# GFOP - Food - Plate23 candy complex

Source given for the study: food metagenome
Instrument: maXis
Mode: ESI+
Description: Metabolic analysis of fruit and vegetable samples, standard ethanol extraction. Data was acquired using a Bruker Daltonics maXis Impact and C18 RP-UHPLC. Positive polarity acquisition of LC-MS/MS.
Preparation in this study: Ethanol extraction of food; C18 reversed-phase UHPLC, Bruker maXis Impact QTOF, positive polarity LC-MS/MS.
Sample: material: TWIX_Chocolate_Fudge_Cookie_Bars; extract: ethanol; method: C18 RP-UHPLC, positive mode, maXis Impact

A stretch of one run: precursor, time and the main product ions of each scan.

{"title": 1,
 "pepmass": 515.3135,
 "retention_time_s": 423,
 "mz_array": [460.2516,459.2491,313.2737,184.0739,146.9813,104.1077,86.0980],
 "intensity_array": [18,100,24,9,17,25,6]}

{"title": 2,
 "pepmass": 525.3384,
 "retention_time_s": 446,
 "mz_array": [525.3402,523.3586,522.3491,449.2033,339.2851,258.1080,185.0796,184.0720,184.0488,104.1065,86.0613],
 "intensity_array": [100,9,6,4,6,4,8,49,5,4,3]}

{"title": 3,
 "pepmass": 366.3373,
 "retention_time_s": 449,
 "mz_array": [366.3321,308.2664,307.2628,109.0996,95.0846],
 "intensity_array": [13,16,100,5,8]}

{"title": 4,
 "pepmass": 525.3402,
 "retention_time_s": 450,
 "mz_array": [525.3386,342.3120,341.3040,185.0750,184.0739,173.0201,124.9994,104.1061],
 "intensity_array": [100,2,8,3,48,2,2,2]}

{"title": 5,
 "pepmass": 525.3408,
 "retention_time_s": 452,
 "mz_array": [525.3407,185.0781,184.0735],
 "intensity_array": [65,5,100]}

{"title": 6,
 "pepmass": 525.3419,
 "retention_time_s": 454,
 "mz_array": [525.3402,185.0763,184.0733],
 "intensity_array": [100,6,94]}

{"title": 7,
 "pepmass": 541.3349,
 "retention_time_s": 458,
 "mz_array": [541.3356,506.3594,487.2802,341.3070,313.2744,184.0732,104.1077],
 "intensity_array": [100,2,17,4,6,2,7]}

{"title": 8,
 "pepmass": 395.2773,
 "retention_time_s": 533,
 "mz_array": [395.2785,393.3018,331.1752,313.1640,257.2128,203.0199,199.0008,191.0003,189.0062,187.0263,186.9977,184.9869,176.9860,174.9900,173.1178,173.0111,142.9994,116.9751],
 "intensity_array": [100,9,6,5,13,6,7,6,14,7,5,9,5,12,7,10,6,7]}

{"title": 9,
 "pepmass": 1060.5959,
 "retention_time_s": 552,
 "mz_array": [1060.5952,815.5068,814.4981,597.4811,596.4773,595.4718,466.1282,250.0468,220.0380],
 "intensity_array": [5,8,13,7,37,100,8,4,14]}

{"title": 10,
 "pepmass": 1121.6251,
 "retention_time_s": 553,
 "mz_array": [1121.6223,844.4166,843.3989,614.4919,365.1064,337.2706,336.2557,335.2557],
 "intensity_array": [100,1,3,1,1,1,4,3]}

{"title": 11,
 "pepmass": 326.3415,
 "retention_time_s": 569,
 "mz_array": [326.3417,257.2660,256.2633],
 "intensity_array": [100,8,45]}

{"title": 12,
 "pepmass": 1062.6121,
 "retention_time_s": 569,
 "mz_array": [1062.6127,817.5212,816.5176,599.4950,598.4911,597.4880,466.1312,220.0373,152.0710],
 "intensity_array": [6,8,14,9,39,100,8,14,7]}

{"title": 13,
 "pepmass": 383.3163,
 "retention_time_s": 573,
 "mz_array": [383.3154,190.1220,122.0966,105.0702],
 "intensity_array": [5,5,23,100]}

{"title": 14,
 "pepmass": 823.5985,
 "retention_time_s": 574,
 "mz_array": [823.5911,526.3438,525.3401,424.3110,423.3093,184.0746],
 "intensity_array": [100,4,12,11,39,4]}

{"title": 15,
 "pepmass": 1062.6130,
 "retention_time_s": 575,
 "mz_array": [1062.6116,817.5225,816.5175,599.4950,598.4926,597.4879,466.1323,250.0472,220.0373],
 "intensity_array": [6,8,14,9,42,100,10,4,14]}

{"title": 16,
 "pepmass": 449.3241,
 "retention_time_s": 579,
 "mz_array": [449.3237,447.4135,447.3621,447.2866,446.4118,193.1342,191.1204,188.0370,187.0373,180.1496,164.1231,163.1236],
 "intensity_array": [15,13,7,13,18,5,6,13,100,8,6,46]}

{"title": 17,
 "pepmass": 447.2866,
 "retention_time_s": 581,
 "mz_array": [447.2896,188.0406,187.0367,163.1236],
 "intensity_array": [12,15,100,12]}

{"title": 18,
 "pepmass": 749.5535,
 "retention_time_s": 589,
 "mz_array": [749.5538,453.3061,452.3082,451.3033,321.2396,311.2590,184.0731],
 "intensity_array": [100,1,7,28,1,1,3]}

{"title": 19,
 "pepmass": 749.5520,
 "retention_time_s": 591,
 "mz_array": [749.5548,452.3101,451.3020,184.0734],
 "intensity_array": [100,9,38,15]}

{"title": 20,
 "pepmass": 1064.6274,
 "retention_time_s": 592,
 "mz_array": [1064.6290,819.5376,818.5340,601.5104,600.5070,599.5038,466.1325,220.0368,152.0707],
 "intensity_array": [8,10,20,9,44,100,8,14,4]}

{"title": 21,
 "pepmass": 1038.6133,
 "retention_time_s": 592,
 "mz_array": [1038.6119,793.5211,792.5171,575.4962,574.4913,573.4883,466.1329,220.0363,152.0707],
 "intensity_array": [6,9,16,7,39,100,7,15,4]}

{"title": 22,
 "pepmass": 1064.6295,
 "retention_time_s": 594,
 "mz_array": [1064.6289,819.5371,818.5334,601.5107,600.5075,599.5044,466.1323,220.0370,152.0708],
 "intensity_array": [7,10,18,9,42,100,7,14,4]}

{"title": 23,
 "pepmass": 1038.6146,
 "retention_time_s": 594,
 "mz_array": [1038.6115,793.5228,792.5173,575.4945,574.4922,573.4884,466.1338,220.0374,152.0713],
 "intensity_array": [6,8,17,8,37,100,7,14,4]}

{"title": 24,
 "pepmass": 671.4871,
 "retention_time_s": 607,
 "mz_array": [671.4856,669.4662,184.0738],
 "intensity_array": [80,7,100]}

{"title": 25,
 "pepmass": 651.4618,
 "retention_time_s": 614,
 "mz_array": [651.4597,649.4982,648.4915,648.4500,374.2378,373.2374,337.2725,335.2628,318.2142,317.2101,259.2091],
 "intensity_array": [100,9,3,2,1,3,1,2,1,8,1]}

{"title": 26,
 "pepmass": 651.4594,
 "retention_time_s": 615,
 "mz_array": [651.4598,649.4958,648.4874,373.2352,335.2615,317.2138],
 "intensity_array": [100,18,7,5,2,12]}

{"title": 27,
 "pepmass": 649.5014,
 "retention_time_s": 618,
 "mz_array": [649.5010,647.4861,646.4698,393.2627,337.2737,337.2342,335.2168],
 "intensity_array": [100,27,2,3,2,7,2]}

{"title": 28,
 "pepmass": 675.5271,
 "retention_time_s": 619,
 "mz_array": [673.4990,672.4885,185.0775,184.0736],
 "intensity_array": [22,5,5,100]}

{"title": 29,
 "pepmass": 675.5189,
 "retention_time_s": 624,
 "mz_array": [675.5163,673.5030,321.2413,184.0736],
 "intensity_array": [84,100,4,69]}

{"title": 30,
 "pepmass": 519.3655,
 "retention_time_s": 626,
 "mz_array": [519.3656,517.3815,431.3106,410.3359,409.3358,382.3009,381.2991,375.2504,353.2762,299.2215,297.2083,293.1740,272.2024,271.1911,264.2704,184.0731,135.1159,127.1102],
 "intensity_array": [100,7,6,4,15,3,6,5,12,7,4,3,4,11,8,4,4,3]}

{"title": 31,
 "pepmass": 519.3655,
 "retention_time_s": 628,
 "mz_array": [519.3657,517.3832,517.3441,437.3589,431.3136,410.3326,409.3329,381.3027,349.2346,328.2573,327.2533,319.1906,298.2096,297.2097,243.1603,183.1711,135.1190,109.1036],
 "intensity_array": [100,10,4,3,5,4,31,3,4,3,11,7,3,12,5,3,8,4]}

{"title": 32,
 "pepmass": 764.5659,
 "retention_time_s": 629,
 "mz_array": [764.5658,762.5558,761.5504,761.4984,597.4887,494.3595,493.3502,482.3067,337.2684,184.0739,121.1001],
 "intensity_array": [100,1,1,1,1,1,1,1,1,3,1]}

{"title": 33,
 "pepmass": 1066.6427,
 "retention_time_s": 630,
 "mz_array": [1066.6399,1063.6176,1062.6095,821.5519,820.5502,603.5283,602.5236,601.5198,488.1153,466.1330,390.1371,250.0478,220.0373],
 "intensity_array": [5,9,5,12,21,9,40,100,9,7,5,5,18]}

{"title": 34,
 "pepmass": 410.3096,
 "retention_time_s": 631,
 "mz_array": [410.3096,127.0395,126.0373],
 "intensity_array": [91,12,100]}

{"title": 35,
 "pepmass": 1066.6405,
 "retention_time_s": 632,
 "mz_array": [1066.6444,1063.6143,1062.6099,821.5530,820.5490,603.5264,602.5235,601.5199,488.1132,466.1306,448.1202,390.1393,220.0367],
 "intensity_array": [6,9,6,12,20,9,43,100,11,7,4,6,16]}

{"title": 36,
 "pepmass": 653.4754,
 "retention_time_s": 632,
 "mz_array": [653.4757,651.5167,651.4661,650.4664,373.2357,339.2908,337.2764,318.2111,317.2093],
 "intensity_array": [100,7,3,2,2,3,2,2,4]}

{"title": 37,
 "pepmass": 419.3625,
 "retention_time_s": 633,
 "mz_array": [419.3611,417.3490,407.2985,321.1382,217.1273,203.1114,201.0893,189.0918,181.1333,165.0923,163.1211,153.1045,152.0739,151.0783,149.0276,146.9854,136.0923,135.0915],
 "intensity_array": [10,7,6,6,6,5,7,11,7,11,19,19,5,7,5,8,11,100]}

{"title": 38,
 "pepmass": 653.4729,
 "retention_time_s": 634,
 "mz_array": [653.4758,651.5181,619.5397,373.2332,339.2885,318.2182,317.2080],
 "intensity_array": [100,35,5,9,4,4,6]}

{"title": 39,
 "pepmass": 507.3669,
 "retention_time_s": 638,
 "mz_array": [507.3650,505.4127,397.3315,369.3068,243.1601],
 "intensity_array": [32,100,10,4,9]}

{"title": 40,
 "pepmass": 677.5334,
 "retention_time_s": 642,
 "mz_array": [677.5323,675.5181,674.5194,661.4355,605.3713,549.3169,507.3686,396.2785,395.2825,377.2621,321.2400,184.0730,132.1014],
 "intensity_array": [100,70,4,4,4,5,4,3,11,4,8,23,3]}

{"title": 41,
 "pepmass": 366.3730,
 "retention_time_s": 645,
 "mz_array": [366.3740,298.3098],
 "intensity_array": [100,9]}

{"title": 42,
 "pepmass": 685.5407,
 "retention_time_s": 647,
 "mz_array": [685.5404,683.9639,683.4403,547.4697,522.3875,521.3813,423.3080,405.2958,383.3155,337.2749,333.2779,332.2683,331.2639,303.2681,179.1432,109.0969,95.0865],
 "intensity_array": [85,6,8,7,10,62,7,9,5,14,11,25,100,8,15,4,6]}

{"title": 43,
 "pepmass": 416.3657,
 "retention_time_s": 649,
 "mz_array": [416.3661,192.1114,191.1072,177.0908,152.0799,151.0752,150.0674],
 "intensity_array": [27,4,18,5,14,100,17]}

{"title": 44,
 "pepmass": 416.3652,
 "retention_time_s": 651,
 "mz_array": [416.3653,191.1068,152.0801,151.0754,150.0673],
 "intensity_array": [25,17,13,100,19]}

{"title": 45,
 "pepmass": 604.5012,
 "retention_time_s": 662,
 "mz_array": [604.4990,602.4865,602.4320,601.4836,601.4346,535.3960,327.2513,325.2147,323.2544,322.2438,321.2406,319.2293,293.2075,121.1014],
 "intensity_array": [100,8,5,17,26,6,3,3,11,5,38,13,4,4]}

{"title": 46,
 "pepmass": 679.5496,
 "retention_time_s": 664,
 "mz_array": [679.5491,677.5322,677.4151,676.5473,395.2689,381.2980,349.2708,340.2555,339.2508,337.2730,332.2644,331.2633,304.2339,303.2705,303.2307,179.1448],
 "intensity_array": [100,13,1,4,1,1,1,1,3,1,1,1,1,1,1,1]}

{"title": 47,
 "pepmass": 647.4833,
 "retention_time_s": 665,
 "mz_array": [647.4850,645.4760,559.4291,533.4189,531.4008,477.3542,449.3260,447.3062,373.2828,355.2871,327.2527,323.2553,322.2447,321.2430,295.2204,293.2081,263.1635,99.0827],
 "intensity_array": [100,37,4,6,5,3,6,6,3,10,13,5,3,8,3,9,3,3]}

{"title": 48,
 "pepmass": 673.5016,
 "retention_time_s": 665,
 "mz_array": [673.5021,671.4886,670.4879,630.3748,629.3748,621.5473,585.4485,583.4387,445.2917,355.2857,341.3072,337.2765,319.2261,317.2051,303.2327,263.2357,263.1653,95.0871],
 "intensity_array": [100,56,3,7,12,4,5,7,2,12,8,3,11,6,7,3,2,3]}

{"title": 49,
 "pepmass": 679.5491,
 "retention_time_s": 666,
 "mz_array": [679.5482,677.5344,677.4160,676.5486,676.4674,661.5455,396.2815,395.2780,365.2686,341.3021,340.2518,339.2512,337.2731,314.2821,304.2409,132.1023,85.0639],
 "intensity_array": [100,14,1,7,1,1,2,2,1,2,1,9,1,1,1,1,1]}

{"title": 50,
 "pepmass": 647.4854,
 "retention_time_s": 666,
 "mz_array": [647.4855,645.4711,561.4527,560.4392,559.4335,537.4543,531.4042,475.3401,448.3175,447.3069,419.2810,381.2936,355.2856,327.2516,322.2434,321.2406,295.2225,293.2080],
 "intensity_array": [100,17,2,4,7,2,5,2,2,5,4,2,6,7,4,13,2,8]}

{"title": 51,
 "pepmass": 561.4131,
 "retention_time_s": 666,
 "mz_array": [561.4135,559.5054,559.4279,559.3950,479.4155,473.3541,452.3821,451.3810,423.3409,369.2984,319.1922,297.2055,279.1613,262.2502,257.1648,71.0507],
 "intensity_array": [100,3,3,3,3,4,4,11,3,3,3,7,3,3,3,4]}

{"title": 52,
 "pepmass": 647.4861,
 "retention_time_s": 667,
 "mz_array": [647.4863,645.4707,561.4478,560.4399,559.4338,533.4212,531.4072,447.3055,421.2928,419.2762,356.2859,355.2835,339.2952,327.2533,323.2557,322.2435,321.2395,293.2086],
 "intensity_array": [100,9,6,4,8,2,4,5,2,5,3,7,3,8,2,2,11,8]}

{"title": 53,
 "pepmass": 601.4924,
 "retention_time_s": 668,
 "mz_array": [601.4913,599.4305,453.4002,374.2858,373.2831,317.2043],
 "intensity_array": [100,9,2,9,35,2]}

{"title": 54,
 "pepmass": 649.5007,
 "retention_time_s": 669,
 "mz_array": [649.5007,647.4867,561.4486,559.4348,419.2756,355.2849,327.2534,321.2398,293.2088],
 "intensity_array": [63,100,5,10,4,6,4,9,9]}

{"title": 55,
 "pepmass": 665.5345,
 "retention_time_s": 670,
 "mz_array": [665.5341,663.4890,662.5028,633.5092,549.4172,409.2917,383.3180,354.2725,353.2661,332.2731,313.2701],
 "intensity_array": [100,6,11,3,3,6,3,4,11,3,3]}

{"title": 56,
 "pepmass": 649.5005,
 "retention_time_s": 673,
 "mz_array": [649.5020,647.4855,608.4197,561.4444,559.4313,447.3125,355.2849,321.2417,293.2081,265.1790],
 "intensity_array": [71,100,6,5,8,5,6,11,6,5]}

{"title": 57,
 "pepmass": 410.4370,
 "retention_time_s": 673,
 "mz_array": [410.4362,407.4219,341.3553,340.3578,163.1478],
 "intensity_array": [100,4,6,21,5]}

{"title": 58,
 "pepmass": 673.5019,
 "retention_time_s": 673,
 "mz_array": [673.5030,671.4850,587.4630,586.4539,585.4504,559.4369,549.4111,447.3053,409.3301,383.3131,381.3004,355.2808,353.2637,339.2902,337.3126,321.2383,319.2230,273.1881],
 "intensity_array": [100,14,3,4,9,2,5,2,3,3,4,8,3,4,2,9,15,4]}

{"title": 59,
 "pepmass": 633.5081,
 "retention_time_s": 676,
 "mz_array": [633.5081,631.4882,617.5131,578.5245,577.5262,351.2540,321.2424,313.2740,277.2190],
 "intensity_array": [100,6,2,2,2,2,3,4,3]}

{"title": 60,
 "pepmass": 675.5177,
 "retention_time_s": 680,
 "mz_array": [675.5182,673.5031,587.4623,585.4508,447.3058,445.2906,355.2866,321.2411,319.2260],
 "intensity_array": [100,100,6,7,6,6,6,5,20]}

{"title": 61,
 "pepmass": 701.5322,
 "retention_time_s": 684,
 "mz_array": [701.5329,699.5201,613.4824,611.4660,535.4305,419.2775,331.2625,319.2265,317.2097,293.2107],
 "intensity_array": [100,72,5,4,7,4,7,9,4,6]}

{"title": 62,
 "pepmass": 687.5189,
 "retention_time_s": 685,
 "mz_array": [687.5184,685.5067,685.4366,684.4528,627.4616,621.4680,601.4410,600.4735,599.4676,493.4196,355.2787,335.2551,333.2430,331.2675,259.1730],
 "intensity_array": [100,12,44,3,6,4,5,6,12,4,3,4,8,5,6]}

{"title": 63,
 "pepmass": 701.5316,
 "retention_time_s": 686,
 "mz_array": [701.5323,699.5156,634.5056,633.5078,612.4678,611.4645,419.2790,417.2571,331.2627,321.2410,319.2249,317.2074,293.2101,291.1885],
 "intensity_array": [97,100,13,25,4,5,5,5,8,4,7,4,5,7]}

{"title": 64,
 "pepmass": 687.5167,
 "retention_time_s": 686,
 "mz_array": [687.5192,685.5381,685.4374,684.4458,633.5088,628.4731,627.4527,601.4512,599.4659,563.4243,561.4440,279.1938,259.1712],
 "intensity_array": [100,7,60,4,16,7,12,6,10,4,5,7,8]}

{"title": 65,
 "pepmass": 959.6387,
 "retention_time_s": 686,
 "mz_array": [959.6381,957.6631,957.1735,937.6424,824.5365,823.5392,766.4890,765.4971,649.4169,591.3674,533.3285,475.2854,117.0942,87.0448],
 "intensity_array": [100,4,3,3,2,3,2,2,4,3,5,3,3,3]}

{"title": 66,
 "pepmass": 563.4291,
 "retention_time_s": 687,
 "mz_array": [563.4299,561.4504,561.4011,561.3269,475.3707,453.3952,447.3459,425.3628,419.3102,397.3300,391.2806,321.2048,313.2360,299.2218,293.1769,271.1894,155.1445,127.1113],
 "intensity_array": [100,8,5,4,4,11,5,6,3,5,3,5,4,12,3,5,3,3]}

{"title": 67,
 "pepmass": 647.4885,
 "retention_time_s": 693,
 "mz_array": [647.4869,645.5405,645.4721,559.4396,543.4415,521.4644,405.2939,391.2436,341.1641,337.2773,265.1784],
 "intensity_array": [100,5,7,4,11,5,7,5,4,6,5]}

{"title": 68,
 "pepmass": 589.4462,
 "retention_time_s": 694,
 "mz_array": [589.4437,587.4546,501.3889,493.4246,480.4110,479.4095,397.3223,395.3171,367.2853,321.2018,307.1859,299.2177,293.1725,285.2019,155.1428,141.1260,121.1003,109.1001],
 "intensity_array": [100,6,4,2,5,11,2,3,2,3,4,4,2,4,3,3,2,2]}

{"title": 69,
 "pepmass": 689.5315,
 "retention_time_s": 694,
 "mz_array": [689.5336,687.5179,687.4354,686.5464,686.4382,602.4791,601.4800,599.4615,461.3153,373.2811,356.2896,355.2832,335.2542,332.2677,331.2675,319.2283,309.2041,287.2061],
 "intensity_array": [100,35,2,9,2,2,5,2,2,2,2,5,8,2,8,3,4,2]}

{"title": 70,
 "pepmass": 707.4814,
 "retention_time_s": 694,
 "mz_array": [705.5629,704.5487,641.5035,640.5001,639.4969,381.3034],
 "intensity_array": [44,24,8,45,100,6]}

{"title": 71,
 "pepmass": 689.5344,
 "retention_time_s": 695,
 "mz_array": [689.5336,687.5189,686.5529,602.4833,601.4825,561.4897,462.3269,461.3231,405.2987,377.2655,356.2877,355.2855,336.2574,335.2578,333.2391,332.2703,331.2638,303.2653],
 "intensity_array": [100,16,3,3,9,2,2,5,1,1,1,5,2,8,1,2,8,1]}

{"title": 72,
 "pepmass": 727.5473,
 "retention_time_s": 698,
 "mz_array": [727.5495,725.5333,724.5223,711.5568,686.4498,685.4364,660.5244,659.5263,640.5020,639.4926,446.2926,445.2926,443.2740,409.3337,319.2255,317.2071,303.2336,293.2082],
 "intensity_array": [100,28,4,3,4,9,5,8,2,6,3,5,2,8,6,7,4,2]}

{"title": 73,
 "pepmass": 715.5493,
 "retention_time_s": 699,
 "mz_array": [715.5486,713.5313,659.5239,627.4966,625.4828,578.4429,577.4529,574.4911,573.4874,565.4829,409.3261,383.3197,381.3047,335.2545,331.2593,319.2302,309.2048,307.2225],
 "intensity_array": [100,30,3,5,3,4,8,11,25,4,4,7,3,7,5,3,4,4]}

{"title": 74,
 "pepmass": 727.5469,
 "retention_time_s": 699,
 "mz_array": [727.5487,725.5336,724.5255,686.4404,685.4335,660.5276,659.5188,639.4974,447.3129,437.3639,409.3211,407.3123,321.2376,319.2257,317.2056,293.2088],
 "intensity_array": [100,25,5,5,9,6,13,7,4,2,3,3,3,4,2,3]}
